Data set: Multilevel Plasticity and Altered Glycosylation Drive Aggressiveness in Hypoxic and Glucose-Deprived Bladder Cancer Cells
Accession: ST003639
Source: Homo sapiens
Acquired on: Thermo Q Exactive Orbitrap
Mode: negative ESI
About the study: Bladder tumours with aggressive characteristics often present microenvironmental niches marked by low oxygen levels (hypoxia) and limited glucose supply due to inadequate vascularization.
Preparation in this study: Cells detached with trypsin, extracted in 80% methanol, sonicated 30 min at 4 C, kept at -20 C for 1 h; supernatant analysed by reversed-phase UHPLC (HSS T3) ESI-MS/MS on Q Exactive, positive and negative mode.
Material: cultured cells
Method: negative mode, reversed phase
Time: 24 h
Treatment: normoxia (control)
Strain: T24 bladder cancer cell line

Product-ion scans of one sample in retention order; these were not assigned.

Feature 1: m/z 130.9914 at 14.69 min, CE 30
# Peak m/z  Rel. Int.
61.9871  1000
130.9913  17

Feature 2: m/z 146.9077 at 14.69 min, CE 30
# Peak m/z  Rel. Int.
57.9744  29
61.9871  1000
146.9076  21

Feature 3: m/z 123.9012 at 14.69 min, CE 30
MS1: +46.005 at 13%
# Peak m/z  Rel. Int.
60.0308  22
65.9972  106
66.9641  21
79.9563  31
94.0688  23
94.9799  50
96.0192  154
96.9591  103
118.0807  23
123.9013  1000

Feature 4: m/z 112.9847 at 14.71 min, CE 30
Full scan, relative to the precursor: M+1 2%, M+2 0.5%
# Peak m/z  Rel. Int.
68.9946  1000
95.9514  22
112.9846  35

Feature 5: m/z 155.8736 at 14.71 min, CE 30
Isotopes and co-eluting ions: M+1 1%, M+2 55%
# Peak m/z  Rel. Int.
57.9745  1000
60.9409  35
66.0085  35
74.9785  29
77.0054  181
80.9642  272
85.0032  383
108.9897  66
113.9251  81
141.9782  40
155.8740  799

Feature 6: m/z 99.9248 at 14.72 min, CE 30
# Peak m/z  Rel. Int.
53.1550  16
62.1376  18
62.9264  18
71.9546  18
72.7208  16
78.5089  16
88.1628  16
99.9247  1000

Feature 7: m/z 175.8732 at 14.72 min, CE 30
# Peak m/z  Rel. Int.
54.2037  14
54.6556  15
62.4785  18
66.2118  18
95.9157  1000
131.0235  22

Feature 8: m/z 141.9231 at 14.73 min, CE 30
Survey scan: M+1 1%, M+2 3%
# Peak m/z  Rel. Int.
99.9248  1000
100.9249  58
109.9330  102
141.9230  77

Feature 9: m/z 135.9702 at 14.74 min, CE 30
# Peak m/z  Rel. Int.
65.0133  115
65.9972  28
66.0086  97
80.9638  48
87.9992  49
93.0196  81
98.8570  14
99.9249  17
105.9597  17
109.0511  48
109.9411  1000
109.9985  13
110.9451  12
121.9599  11
135.9701  305

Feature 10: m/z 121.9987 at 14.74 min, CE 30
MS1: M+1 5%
# Peak m/z  Rel. Int.
52.9839  96
61.9871  1000
79.9560  233
83.8822  108
96.0193  863

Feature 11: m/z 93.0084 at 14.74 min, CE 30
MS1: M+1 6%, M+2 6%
# Peak m/z  Rel. Int.
57.1985  25
60.4708  21
65.0132  264
65.3607  27
65.9973  1000
67.4597  32
68.4433  24
75.7221  30
93.0084  544

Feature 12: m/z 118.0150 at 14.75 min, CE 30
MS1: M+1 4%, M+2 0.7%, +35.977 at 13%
# Peak m/z  Rel. Int.
66.0086  1000
100.9250  86
101.9234  10
118.0152  658
